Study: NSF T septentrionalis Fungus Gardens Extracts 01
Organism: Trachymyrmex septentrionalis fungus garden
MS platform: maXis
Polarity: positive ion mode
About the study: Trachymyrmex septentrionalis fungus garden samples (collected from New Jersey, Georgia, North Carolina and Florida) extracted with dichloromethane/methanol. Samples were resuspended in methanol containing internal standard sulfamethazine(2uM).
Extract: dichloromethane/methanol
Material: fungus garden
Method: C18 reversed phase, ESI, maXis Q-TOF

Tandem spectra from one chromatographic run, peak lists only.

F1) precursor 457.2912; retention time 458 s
(190.1225, 14)|(209.1235, 20)|(217.0416, 9)|(226.1449, 23)|(227.1458, 9)|(231.1173, 8)|(268.1575, 9)|(359.1880, 13)|(377.2030, 8)|(399.1374, 9)|(400.1024, 11)|(417.1488, 8)|(423.1638, 8)|(457.2937, 100)

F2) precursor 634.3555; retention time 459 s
(175.1303, 20)|(228.9322, 16)|(233.0608, 16)|(237.0929, 17)|(329.1679, 22)|(391.0369, 20)|(402.3228, 17)|(434.9925, 18)|(451.3336, 20)|(454.2892, 18)|(469.3060, 19)|(574.3383, 35)|(577.3510, 20)|(634.3610, 100)

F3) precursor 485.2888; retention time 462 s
(190.8461, 81)|(198.1416, 62)|(198.1636, 100)|(236.1200, 58)|(237.1348, 65)|(240.1296, 93)|(246.1443, 70)|(253.1551, 73)|(281.1975, 72)|(317.1997, 55)|(381.2855, 72)|(389.2049, 74)|(393.1572, 61)|(403.0921, 58)

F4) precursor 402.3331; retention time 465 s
(201.1779, 8)|(257.2213, 13)|(259.1270, 10)|(275.2372, 10)|(279.1525, 13)|(293.2143, 18)|(319.1308, 10)|(347.1922, 11)|(359.1920, 14)|(366.4023, 9)|(382.2326, 8)|(385.3259, 13)|(400.3194, 12)|(402.3322, 100)

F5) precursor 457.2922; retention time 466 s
(182.0901, 4)|(193.1196, 5)|(215.0852, 4)|(236.1623, 4)|(237.1639, 4)|(271.2086, 4)|(290.9380, 4)|(302.0968, 4)|(351.2106, 5)|(379.3153, 7)|(395.2201, 5)|(423.1966, 6)|(455.3116, 4)|(457.2906, 100)

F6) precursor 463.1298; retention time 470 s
(181.0859, 14)|(183.0607, 15)|(223.0606, 36)|(225.0433, 35)|(225.0917, 12)|(226.0533, 19)|(227.0427, 16)|(232.0601, 12)|(241.1045, 11)|(281.0475, 46)|(282.0605, 11)|(299.0625, 100)|(299.1748, 10)|(301.0586, 29)

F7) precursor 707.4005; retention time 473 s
(184.0722, 16)|(190.1305, 17)|(239.0418, 16)|(243.1758, 13)|(309.2826, 13)|(373.3159, 15)|(375.2326, 18)|(378.2942, 13)|(390.2623, 15)|(391.2122, 16)|(405.1777, 17)|(424.3188, 43)|(705.3770, 38)|(707.4004, 100)

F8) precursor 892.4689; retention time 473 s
(177.1455, 16)|(322.2322, 16)|(356.2296, 22)|(374.2217, 17)|(398.2311, 19)|(427.3470, 16)|(521.0541, 16)|(532.3328, 19)|(560.2107, 18)|(576.5146, 19)|(763.3843, 16)|(832.4544, 34)|(833.4359, 16)|(892.4747, 100)

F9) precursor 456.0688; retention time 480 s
(179.9971, 33)|(180.9992, 9)|(181.9987, 7)|(191.9961, 23)|(207.0046, 54)|(241.1908, 7)|(255.0943, 22)|(256.1002, 8)|(257.1166, 11)|(272.0556, 16)|(273.0569, 7)|(289.0839, 100)|(290.0869, 31)|(291.0809, 10)

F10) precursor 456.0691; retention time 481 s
(179.9951, 16)|(180.9982, 10)|(191.9949, 30)|(207.0046, 86)|(208.0056, 10)|(208.9967, 8)|(228.0840, 7)|(255.0913, 27)|(272.0553, 32)|(289.0817, 100)|(290.0908, 26)|(291.0829, 8)|(312.9902, 8)|(454.2643, 6)

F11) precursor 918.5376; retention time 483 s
(211.1363, 76)|(217.1100, 44)|(401.2212, 62)|(419.1644, 32)|(427.2466, 32)|(439.2673, 80)|(457.2833, 46)|(565.9667, 31)|(573.2870, 33)|(673.3820, 34)|(790.0129, 51)|(801.4290, 100)|(851.5063, 33)|(901.5142, 91)

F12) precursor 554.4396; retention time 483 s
(211.0919, 8)|(225.0874, 9)|(251.0730, 8)|(271.0902, 7)|(283.2646, 29)|(284.2134, 8)|(284.2809, 9)|(300.2912, 7)|(340.3208, 100)|(341.3228, 25)|(342.3226, 10)|(366.3296, 14)|(369.0701, 8)|(380.2160, 8)

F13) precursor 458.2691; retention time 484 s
(207.0050, 12)|(208.0064, 12)|(229.1911, 8)|(231.1113, 10)|(244.0197, 9)|(275.1603, 7)|(289.0826, 12)|(334.2308, 10)|(341.2039, 7)|(380.2240, 16)|(381.2214, 10)|(385.2045, 9)|(412.2618, 27)|(458.2667, 100)

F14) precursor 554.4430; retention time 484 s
(180.0986, 11)|(198.1055, 8)|(224.1226, 9)|(241.9185, 10)|(255.1571, 10)|(283.2613, 30)|(308.2922, 9)|(322.1913, 9)|(340.3185, 100)|(367.3323, 10)|(400.9908, 9)|(429.2369, 11)|(443.3228, 10)|(554.4399, 9)

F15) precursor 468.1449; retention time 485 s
(198.1054, 15)|(253.1951, 51)|(311.2926, 50)|(312.2996, 17)|(328.3193, 20)|(356.1108, 15)|(356.1885, 17)|(364.0839, 100)|(365.0897, 38)|(367.0697, 15)|(368.3527, 63)|(369.3511, 49)|(390.1036, 14)|(468.1435, 60)

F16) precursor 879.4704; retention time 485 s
(179.9921, 5)|(301.1475, 6)|(317.2542, 5)|(341.2333, 6)|(389.6764, 6)|(523.7725, 7)|(535.2259, 5)|(538.3120, 5)|(581.3094, 6)|(602.7905, 5)|(631.3768, 5)|(835.0963, 5)|(877.5399, 5)|(879.4727, 100)

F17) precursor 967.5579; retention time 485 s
(208.2116, 6)|(275.2018, 6)|(331.1477, 6)|(419.2208, 5)|(467.2873, 7)|(479.2807, 6)|(501.2180, 5)|(692.3843, 5)|(730.4387, 6)|(774.4684, 6)|(786.6241, 5)|(850.5306, 7)|(869.2959, 5)|(967.5510, 100)

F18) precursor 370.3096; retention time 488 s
(167.9968, 15)|(217.1109, 11)|(227.0877, 13)|(299.1914, 9)|(299.2458, 10)|(300.2262, 8)|(306.0583, 11)|(312.3011, 11)|(316.9267, 14)|(320.1983, 7)|(333.0014, 15)|(335.8687, 8)|(353.1820, 12)|(370.3107, 100)

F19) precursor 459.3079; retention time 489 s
(233.1014, 7)|(238.1235, 5)|(258.1358, 9)|(289.0003, 5)|(293.1104, 5)|(306.9692, 7)|(307.2179, 5)|(319.1987, 6)|(321.0827, 8)|(378.3180, 7)|(417.1800, 6)|(457.2754, 6)|(457.3390, 15)|(459.3059, 100)

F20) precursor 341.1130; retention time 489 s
(206.1013, 9)|(225.1531, 8)|(226.0587, 18)|(227.0595, 5)|(234.9467, 9)|(240.2329, 6)|(258.2498, 7)|(259.0353, 100)|(260.0363, 25)|(261.0320, 9)|(265.0799, 12)|(295.8774, 6)|(310.2409, 7)|(339.2239, 11)

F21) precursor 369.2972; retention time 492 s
(185.1292, 6)|(219.1764, 11)|(230.2017, 9)|(235.1216, 11)|(243.2122, 12)|(247.2507, 11)|(277.0872, 9)|(333.1845, 14)|(348.1210, 14)|(365.8030, 6)|(367.3346, 4)|(369.2971, 100)

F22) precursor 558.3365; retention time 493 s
(187.1092, 6)|(239.1439, 100)|(240.1439, 18)|(243.1364, 5)|(266.1623, 4)|(277.1947, 4)|(307.1749, 5)|(343.2071, 34)|(344.2069, 27)|(345.1998, 4)|(361.2377, 4)|(390.3447, 5)

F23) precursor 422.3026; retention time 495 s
(171.1415, 5)|(251.1443, 7)|(404.2936, 83)|(405.2971, 14)|(422.3023, 100)

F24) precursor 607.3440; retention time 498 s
(176.9598, 2)|(226.1147, 3)|(227.1109, 2)|(236.1518, 2)|(241.1023, 2)|(259.0959, 2)|(295.1684, 2)|(307.2651, 2)|(325.0521, 2)|(369.0861, 2)|(411.3553, 3)|(435.1982, 4)|(524.2828, 2)|(607.3454, 100)

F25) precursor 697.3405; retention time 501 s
(283.2618, 6)|(393.0865, 8)|(469.1311, 4)|(525.1788, 24)|(526.1854, 6)|(581.2426, 100)|(582.2450, 15)|(583.2402, 5)|(637.3038, 43)|(638.3188, 13)|(659.2835, 50)|(660.2833, 12)

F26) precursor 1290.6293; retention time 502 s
(384.7402, 4)|(576.4976, 5)|(581.2527, 6)|(637.3047, 100)|(638.3076, 24)|(639.3000, 6)|(651.2780, 5)|(659.2863, 51)|(660.2750, 8)|(661.2887, 8)

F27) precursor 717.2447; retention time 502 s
(205.0992, 11)|(253.0645, 13)|(281.2364, 13)|(283.2634, 75)|(284.2625, 21)|(398.8556, 12)|(523.4706, 12)|(576.5101, 13)|(578.5250, 12)|(603.5530, 12)|(607.0411, 12)|(659.2840, 100)|(660.2893, 54)|(677.2981, 11)

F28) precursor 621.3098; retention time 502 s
(199.0791, 5)|(255.2103, 7)|(317.2172, 4)|(324.1841, 3)|(375.2927, 3)|(432.2365, 3)|(433.1543, 11)|(434.1546, 4)|(504.3316, 3)|(563.3552, 5)|(564.3630, 3)|(565.2401, 23)|(619.3849, 5)|(621.3091, 100)

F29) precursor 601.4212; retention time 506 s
(193.0988, 46)|(197.1194, 46)|(216.0910, 45)|(237.1341, 51)|(263.0888, 48)|(263.1593, 49)|(361.2105, 69)|(390.2620, 100)|(447.2997, 52)|(461.1570, 58)|(502.3169, 50)|(505.3257, 64)|(538.3803, 50)|(543.3792, 100)

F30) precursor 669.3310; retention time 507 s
(181.0257, 24)|(245.0917, 15)|(283.1227, 17)|(297.1282, 18)|(313.1176, 84)|(352.3070, 16)|(369.1799, 100)|(370.1860, 23)|(501.1375, 15)|(557.2046, 34)|(613.2686, 93)|(614.2711, 18)|(667.3046, 18)|(669.3349, 27)

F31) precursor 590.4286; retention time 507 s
(214.1331, 21)|(216.1325, 34)|(262.1400, 29)|(263.2358, 23)|(281.1640, 34)|(342.2515, 24)|(389.2080, 25)|(480.2409, 29)|(530.3440, 100)|(531.3465, 57)|(569.5298, 84)|(570.5329, 74)|(587.4075, 75)|(588.4166, 75)

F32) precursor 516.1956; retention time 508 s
(174.1350, 4)|(209.1292, 6)|(247.1168, 8)|(265.1583, 5)|(323.2865, 4)|(365.1876, 100)|(366.1895, 31)|(381.2260, 5)|(514.4416, 5)|(516.1929, 68)

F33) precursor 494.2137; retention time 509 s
(225.1346, 4)|(265.1584, 100)|(266.1611, 24)|(283.2606, 17)|(284.2636, 5)|(343.2063, 38)|(344.2089, 8)

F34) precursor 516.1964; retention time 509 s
(179.1105, 9)|(195.0692, 8)|(214.0819, 12)|(252.9746, 8)|(280.1651, 9)|(296.1980, 9)|(314.1561, 10)|(342.1990, 8)|(353.2029, 11)|(365.1846, 100)|(366.1852, 37)|(392.3167, 9)|(499.3279, 8)|(516.1940, 61)

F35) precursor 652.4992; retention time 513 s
(219.2125, 7)|(309.2784, 100)|(310.2831, 30)|(573.3978, 4)|(581.2445, 15)|(634.2976, 6)|(637.3095, 7)|(649.4363, 4)

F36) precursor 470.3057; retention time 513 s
(187.1079, 6)|(205.1570, 5)|(208.1331, 4)|(212.2416, 4)|(265.1142, 4)|(265.1584, 100)|(266.1617, 21)|(308.2174, 4)|(311.3047, 4)|(343.2058, 61)|(344.2082, 16)|(345.2079, 5)|(368.3628, 5)

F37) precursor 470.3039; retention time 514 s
(225.1252, 6)|(265.1575, 100)|(266.1564, 20)|(343.2033, 80)|(344.2094, 12)

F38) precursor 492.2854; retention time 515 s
(204.1674, 8)|(207.9696, 7)|(231.0754, 7)|(231.1223, 9)|(280.1554, 6)|(343.2083, 9)|(365.1881, 100)|(366.1885, 26)|(367.1944, 10)|(376.1709, 7)|(476.2407, 29)|(477.2411, 12)|(489.2732, 6)|(492.2863, 67)

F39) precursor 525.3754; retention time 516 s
(184.8919, 6)|(239.1060, 5)|(244.1017, 4)|(247.0609, 6)|(311.2923, 5)|(337.1083, 4)|(379.2538, 4)|(385.0721, 4)|(406.1453, 4)|(411.2539, 4)|(445.2444, 5)|(495.8406, 4)|(523.3252, 19)|(525.3747, 100)

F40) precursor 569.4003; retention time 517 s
(200.0641, 12)|(235.1373, 26)|(263.1253, 10)|(275.1647, 15)|(282.2732, 10)|(284.2978, 11)|(287.0287, 10)|(327.3303, 10)|(345.2681, 10)|(347.1784, 12)|(377.2697, 10)|(468.1945, 10)|(567.8575, 15)|(569.4008, 100)

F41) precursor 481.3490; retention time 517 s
(187.1525, 5)|(210.1135, 4)|(220.1140, 4)|(234.1245, 5)|(252.1057, 5)|(262.1230, 4)|(267.0004, 4)|(284.7962, 5)|(375.2500, 4)|(403.7917, 4)|(423.2169, 6)|(466.5529, 5)|(479.1428, 6)|(481.3476, 100)

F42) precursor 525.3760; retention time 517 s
(195.1128, 5)|(218.1157, 5)|(291.0805, 5)|(329.1532, 6)|(365.1837, 4)|(385.1530, 4)|(412.2049, 4)|(452.4245, 5)|(462.3178, 4)|(463.2853, 4)|(509.3784, 4)|(511.9753, 4)|(523.3269, 11)|(525.3748, 100)

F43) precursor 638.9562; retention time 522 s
(199.1223, 49)|(237.1431, 48)|(306.2754, 52)|(358.3070, 100)|(447.2889, 69)|(505.3379, 86)|(535.2798, 56)|(579.2666, 71)|(580.2618, 49)|(595.3118, 79)|(621.2740, 94)|(622.2808, 59)|(636.4230, 61)|(637.4291, 88)

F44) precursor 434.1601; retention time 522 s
(167.9941, 14)|(179.0910, 9)|(226.1632, 8)|(236.1176, 8)|(260.0233, 36)|(267.1726, 11)|(316.0866, 37)|(317.0859, 21)|(378.0966, 100)|(379.1029, 44)|(380.0999, 22)|(381.1028, 8)|(414.4026, 10)|(434.1624, 62)

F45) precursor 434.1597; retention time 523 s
(189.1260, 6)|(211.1099, 7)|(225.0479, 6)|(253.1602, 8)|(260.0191, 24)|(316.0839, 45)|(317.0839, 8)|(318.0782, 5)|(331.3302, 6)|(378.0984, 100)|(379.0994, 19)|(380.0894, 10)|(418.1668, 5)|(434.1569, 46)

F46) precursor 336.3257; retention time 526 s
(169.0069, 16)|(185.1734, 18)|(194.0675, 16)|(198.1802, 17)|(201.1529, 14)|(212.2326, 27)|(219.2122, 27)|(224.1245, 19)|(238.2190, 24)|(254.2466, 53)|(256.2654, 17)|(271.2366, 17)|(334.3104, 33)|(336.3219, 100)

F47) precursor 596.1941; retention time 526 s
(191.1394, 66)|(281.1465, 14)|(293.1468, 10)|(298.3099, 25)|(323.2022, 22)|(339.2271, 13)|(362.1331, 13)|(383.2226, 28)|(446.0886, 31)|(447.0959, 35)|(448.0889, 14)|(540.1365, 27)|(541.1330, 16)|(596.1945, 100)

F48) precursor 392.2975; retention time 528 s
(191.0859, 10)|(195.1211, 100)|(196.1266, 18)|(197.1333, 11)|(214.1283, 12)|(233.1309, 10)|(235.0190, 16)|(242.2845, 9)|(264.1850, 9)|(293.1937, 10)|(305.2302, 9)|(320.1234, 9)|(327.3104, 10)|(341.3338, 11)

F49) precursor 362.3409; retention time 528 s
(170.1524, 18)|(184.1706, 15)|(190.1668, 14)|(210.1879, 18)|(221.2259, 15)|(238.2102, 16)|(249.1632, 12)|(252.2308, 16)|(263.2372, 55)|(264.2400, 13)|(266.2440, 17)|(280.2650, 44)|(360.3600, 13)|(362.3373, 100)

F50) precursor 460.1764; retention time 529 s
(192.0954, 8)|(201.0975, 9)|(209.1290, 22)|(210.1349, 9)|(233.9784, 11)|(237.1264, 100)|(238.1395, 10)|(279.1736, 9)|(293.1891, 34)|(294.1913, 9)|(356.1107, 31)|(357.1173, 16)|(379.2392, 10)|(460.1812, 8)

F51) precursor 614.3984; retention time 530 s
(191.1418, 21)|(206.1071, 26)|(239.1407, 100)|(240.1457, 47)|(247.2641, 21)|(295.2032, 30)|(321.2177, 23)|(332.2942, 47)|(343.2024, 39)|(344.2057, 31)|(399.2856, 24)|(400.2714, 43)|(447.2709, 38)|(612.4208, 29)

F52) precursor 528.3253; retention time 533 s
(162.0597, 12)|(185.0843, 33)|(194.1067, 15)|(195.1193, 12)|(209.1310, 100)|(210.1370, 37)|(211.0587, 13)|(225.1356, 12)|(247.1139, 32)|(251.1425, 19)|(274.1179, 15)|(296.0103, 15)|(329.1894, 15)|(361.3292, 13)

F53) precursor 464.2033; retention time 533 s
(210.1341, 7)|(229.1003, 7)|(231.1270, 9)|(279.1719, 8)|(285.1669, 10)|(346.1311, 21)|(348.1231, 11)|(374.0450, 10)|(386.1619, 7)|(413.2089, 8)|(445.3294, 8)|(446.3434, 7)|(461.2713, 12)|(464.2059, 100)

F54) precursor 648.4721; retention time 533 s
(233.1706, 28)|(263.2400, 35)|(299.1496, 27)|(310.3108, 46)|(311.3200, 27)|(332.2959, 32)|(337.1068, 64)|(384.1306, 27)|(533.2813, 40)|(560.3704, 26)|(568.4262, 100)|(590.4050, 76)|(646.4144, 42)|(646.6069, 28)

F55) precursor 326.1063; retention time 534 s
(165.9737, 8)|(166.9916, 5)|(167.9994, 5)|(194.0999, 7)|(199.9657, 100)|(200.9669, 27)|(228.1463, 7)|(242.2458, 56)|(242.2861, 5)|(243.2486, 10)|(257.2641, 5)|(294.2353, 5)|(324.3300, 6)

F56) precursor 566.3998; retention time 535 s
(190.0548, 16)|(191.1441, 100)|(239.1470, 37)|(265.1562, 15)|(272.1399, 19)|(296.2054, 18)|(312.3168, 18)|(332.0459, 14)|(352.2787, 16)|(355.1527, 17)|(388.2815, 16)|(399.2698, 27)|(431.3044, 15)|(563.2877, 19)

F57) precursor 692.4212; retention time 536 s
(206.9578, 7)|(219.1730, 6)|(230.2122, 6)|(239.2354, 9)|(263.2357, 6)|(305.2854, 7)|(320.2390, 6)|(384.3273, 21)|(549.3586, 6)|(549.4861, 11)|(575.4995, 8)|(597.4754, 6)|(689.5671, 6)|(692.4232, 100)

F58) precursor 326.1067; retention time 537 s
(166.9889, 13)|(199.1491, 11)|(199.9658, 100)|(200.9620, 28)|(201.9650, 12)|(210.8853, 11)|(210.9882, 9)|(217.1003, 15)|(241.1597, 12)|(242.2534, 40)|(243.2467, 19)|(269.1448, 19)|(324.1453, 15)|(324.3229, 25)

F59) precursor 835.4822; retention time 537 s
(221.1196, 4)|(224.0318, 4)|(225.0763, 3)|(291.0718, 4)|(291.9574, 4)|(319.9706, 3)|(336.1379, 5)|(350.2615, 5)|(455.3181, 5)|(660.3713, 5)|(716.3234, 3)|(775.4699, 3)|(807.9872, 3)|(835.4812, 100)

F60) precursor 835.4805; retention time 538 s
(187.1511, 2)|(231.1157, 2)|(246.1480, 3)|(252.1456, 2)|(336.1416, 3)|(337.1195, 2)|(350.2640, 3)|(469.0179, 2)|(593.8364, 2)|(706.5292, 2)|(776.4929, 2)|(777.5132, 3)|(833.4995, 2)|(835.4816, 100)

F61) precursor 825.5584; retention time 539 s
(206.0220, 14)|(249.0638, 65)|(308.2583, 12)|(350.2666, 100)|(351.2683, 12)|(368.2808, 11)|(430.2297, 24)|(448.2415, 31)|(449.2456, 10)|(466.2553, 41)|(467.2591, 10)|(473.2797, 43)|(491.2845, 15)|(509.3015, 18)

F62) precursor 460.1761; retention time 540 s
(189.0897, 10)|(189.1294, 47)|(195.0777, 10)|(209.0913, 10)|(221.2235, 11)|(222.1022, 18)|(237.1275, 100)|(238.1310, 15)|(238.1709, 11)|(299.9747, 10)|(356.1131, 18)|(357.1180, 10)|(404.1113, 88)|(405.1250, 17)

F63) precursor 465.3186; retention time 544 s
(231.1165, 26)|(247.2071, 22)|(261.0855, 24)|(294.9965, 22)|(303.2019, 21)|(310.3042, 27)|(339.0444, 29)|(352.1852, 26)|(353.2045, 53)|(355.0687, 23)|(421.3298, 29)|(433.3109, 33)|(449.3625, 37)|(463.3009, 100)

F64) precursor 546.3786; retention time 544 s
(183.0652, 9)|(201.0771, 9)|(227.0939, 8)|(259.0828, 5)|(325.1808, 6)|(379.2811, 6)|(432.2351, 9)|(434.2549, 25)|(435.2519, 8)|(437.2127, 5)|(489.3144, 14)|(490.3233, 6)|(544.3602, 14)|(546.3774, 100)

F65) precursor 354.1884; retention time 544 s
(169.9924, 4)|(199.1146, 6)|(204.0909, 6)|(228.0484, 27)|(229.0510, 9)|(240.1222, 4)|(259.1651, 6)|(268.0782, 11)|(269.0806, 7)|(270.1029, 8)|(297.1474, 4)|(352.2570, 8)|(352.3511, 5)|(354.1876, 100)

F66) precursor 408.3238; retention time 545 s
(214.1234, 13)|(223.0283, 14)|(240.2288, 14)|(242.1901, 14)|(310.3158, 33)|(311.3139, 11)|(312.2408, 13)|(321.2187, 18)|(321.3236, 10)|(333.1586, 12)|(356.1221, 11)|(356.3408, 10)|(365.3176, 11)|(408.3211, 100)

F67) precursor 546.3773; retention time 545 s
(208.1465, 7)|(243.1243, 7)|(355.1495, 6)|(384.7422, 5)|(432.2461, 14)|(434.2506, 17)|(435.2621, 8)|(437.2166, 16)|(463.3091, 5)|(490.3327, 6)|(543.4029, 5)|(544.3604, 17)|(544.4335, 6)|(546.3786, 100)

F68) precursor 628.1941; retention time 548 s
(223.0632, 25)|(224.0686, 23)|(225.0433, 45)|(227.0180, 28)|(281.0492, 34)|(285.0076, 64)|(290.1905, 47)|(299.0637, 51)|(303.0210, 23)|(355.0707, 100)|(356.0679, 60)|(359.0243, 33)|(360.0281, 35)|(463.3075, 26)

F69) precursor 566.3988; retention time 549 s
(197.0820, 8)|(217.1626, 4)|(239.1422, 6)|(247.2031, 6)|(281.1503, 4)|(295.2060, 100)|(296.2110, 13)|(343.2050, 26)|(344.2079, 6)|(415.2602, 15)|(416.2616, 5)

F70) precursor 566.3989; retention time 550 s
(191.1430, 9)|(217.1613, 9)|(247.2042, 11)|(251.2035, 7)|(280.1539, 7)|(295.2058, 100)|(296.2105, 37)|(310.3069, 13)|(337.2070, 7)|(343.2107, 12)|(415.2683, 11)|(483.2592, 8)|(505.3540, 8)|(564.3961, 11)

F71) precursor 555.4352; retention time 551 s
(181.1234, 56)|(192.1412, 8)|(206.1210, 9)|(206.1597, 10)|(208.1333, 33)|(221.0757, 8)|(236.1264, 100)|(236.1728, 9)|(237.1293, 20)|(254.1414, 13)|(267.0880, 9)|(386.2686, 9)|(446.2538, 22)|(553.3989, 10)

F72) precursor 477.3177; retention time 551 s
(187.1154, 13)|(225.1847, 19)|(226.0972, 12)|(235.1084, 12)|(247.1093, 13)|(295.2040, 19)|(365.1912, 14)|(366.1944, 24)|(374.1490, 12)|(388.3359, 13)|(457.4371, 14)|(474.3053, 15)|(475.3035, 43)|(477.3158, 100)

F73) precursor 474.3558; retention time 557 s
(190.0163, 6)|(199.1375, 6)|(209.1191, 5)|(232.0892, 9)|(251.1222, 6)|(270.1980, 5)|(272.1948, 6)|(308.3000, 25)|(309.2946, 6)|(362.2302, 89)|(363.2298, 11)|(364.3581, 9)|(434.3246, 5)|(474.3542, 100)

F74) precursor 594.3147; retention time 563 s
(190.1232, 6)|(244.1180, 5)|(245.1201, 4)|(245.1548, 3)|(286.1417, 5)|(310.3082, 3)|(358.2048, 3)|(360.2138, 3)|(367.1710, 3)|(378.2239, 4)|(434.2897, 3)|(591.3904, 4)|(592.2984, 4)|(594.3133, 100)

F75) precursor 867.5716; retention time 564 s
(180.0421, 20)|(184.0793, 20)|(193.0927, 15)|(198.0519, 76)|(266.0487, 19)|(284.0551, 68)|(305.0942, 19)|(323.0963, 100)|(341.1121, 48)|(413.2671, 14)|(451.3579, 16)|(474.3618, 20)|(509.4555, 19)|(865.5756, 21)

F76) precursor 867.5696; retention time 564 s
(169.1004, 13)|(198.0533, 46)|(201.1601, 12)|(231.0993, 12)|(284.0506, 55)|(285.0525, 12)|(285.0999, 15)|(305.0884, 26)|(323.0992, 100)|(324.1013, 29)|(341.1074, 57)|(348.1472, 13)|(367.1953, 14)|(865.5615, 32)

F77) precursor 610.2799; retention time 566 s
(189.1282, 5)|(217.1580, 8)|(295.2040, 100)|(296.2081, 19)|(356.1129, 16)|(554.2162, 5)|(555.2174, 4)|(608.3274, 4)|(610.2806, 18)

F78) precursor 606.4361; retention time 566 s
(189.1272, 22)|(217.1220, 32)|(217.1581, 15)|(235.1368, 16)|(258.1474, 46)|(276.1594, 90)|(295.2055, 100)|(304.1524, 16)|(322.1639, 73)|(336.1772, 24)|(356.1116, 23)|(364.1676, 22)|(434.2929, 54)|(606.4358, 36)

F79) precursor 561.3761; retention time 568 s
(237.1071, 34)|(238.1155, 35)|(263.2277, 16)|(281.2939, 32)|(282.2760, 70)|(299.3048, 26)|(309.3258, 31)|(310.3102, 100)|(327.3405, 21)|(450.2597, 30)|(503.3300, 15)|(558.4370, 37)|(559.4250, 26)|(561.3748, 67)

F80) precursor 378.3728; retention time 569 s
(191.1807, 10)|(205.1879, 9)|(217.1071, 10)|(226.2126, 10)|(232.0742, 10)|(239.1712, 10)|(261.2569, 18)|(295.9191, 9)|(296.2918, 34)|(297.3069, 10)|(310.1425, 10)|(358.2499, 9)|(376.2642, 12)|(378.3700, 100)

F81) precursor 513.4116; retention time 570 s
(192.1332, 5)|(195.1164, 4)|(206.1473, 4)|(229.1995, 4)|(237.1225, 4)|(253.2107, 5)|(263.0810, 4)|(273.1579, 4)|(285.1643, 4)|(286.1780, 4)|(371.1956, 5)|(371.2422, 4)|(511.3056, 10)|(513.4095, 100)

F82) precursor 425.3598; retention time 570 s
(169.9730, 3)|(201.1592, 4)|(205.1255, 3)|(205.1679, 3)|(240.1823, 3)|(260.0181, 3)|(299.1670, 3)|(311.2340, 2)|(314.1827, 7)|(316.0832, 8)|(372.1459, 13)|(375.2051, 3)|(423.3715, 3)|(425.3585, 100)

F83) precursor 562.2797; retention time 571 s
(231.1740, 5)|(233.1533, 5)|(247.2049, 100)|(248.2097, 19)|(282.2789, 22)|(310.3100, 22)|(356.1118, 10)|(395.2938, 5)|(506.2202, 5)|(562.2811, 17)

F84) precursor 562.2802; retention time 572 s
(189.1267, 5)|(231.1756, 4)|(233.1532, 7)|(247.2053, 100)|(248.2082, 18)|(282.2795, 11)|(310.3087, 15)|(356.1122, 13)|(395.2962, 8)|(506.2169, 5)|(562.2800, 17)

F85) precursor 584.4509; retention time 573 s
(184.0574, 100)|(193.0524, 73)|(202.0727, 74)|(211.0581, 62)|(212.1254, 70)|(230.1341, 29)|(240.1247, 46)|(258.1455, 64)|(276.1376, 30)|(314.1956, 66)|(342.2669, 37)|(371.2417, 36)|(540.4182, 30)|(582.3685, 31)

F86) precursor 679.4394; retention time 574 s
(193.0855, 28)|(239.0947, 47)|(284.2916, 14)|(313.1596, 21)|(403.3142, 13)|(507.2894, 19)|(563.5005, 14)|(619.4208, 18)|(620.4116, 19)|(676.4339, 14)|(677.4236, 29)|(677.4683, 13)|(677.5038, 17)|(679.4426, 100)

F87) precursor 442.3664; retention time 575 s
(185.1325, 6)|(196.1678, 7)|(219.2130, 7)|(224.2129, 7)|(236.2415, 7)|(255.2649, 7)|(265.0844, 8)|(294.3126, 9)|(298.1644, 9)|(310.0016, 9)|(336.3278, 100)|(337.3279, 27)|(343.2669, 6)|(440.4220, 11)

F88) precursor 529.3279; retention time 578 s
(196.1723, 8)|(197.1352, 8)|(197.1762, 9)|(230.1273, 10)|(236.1547, 8)|(245.1361, 17)|(286.1118, 9)|(320.0892, 8)|(331.1798, 8)|(362.3392, 100)|(363.3446, 28)|(416.2436, 15)|(417.2444, 11)|(430.2238, 10)

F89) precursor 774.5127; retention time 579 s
(184.0731, 5)|(295.1146, 7)|(297.1316, 4)|(334.1617, 8)|(352.1691, 6)|(357.0660, 3)|(409.2562, 4)|(602.3621, 5)|(633.5740, 6)|(654.4581, 4)|(714.4858, 18)|(715.4902, 9)|(772.5013, 9)|(774.5114, 100)

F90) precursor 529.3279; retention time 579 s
(183.0790, 7)|(197.0402, 6)|(221.2238, 7)|(232.1219, 5)|(233.1170, 7)|(275.1932, 7)|(280.2635, 12)|(304.1373, 8)|(362.3394, 100)|(363.3431, 23)|(416.2397, 11)|(420.1555, 6)|(444.2983, 6)|(484.0634, 6)

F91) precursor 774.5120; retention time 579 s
(233.1713, 4)|(313.1880, 4)|(316.1603, 5)|(334.1645, 7)|(335.1720, 6)|(366.3676, 5)|(407.3347, 15)|(409.3525, 7)|(712.4778, 9)|(714.4908, 22)|(715.4979, 8)|(772.4974, 14)|(772.5594, 4)|(774.5084, 100)
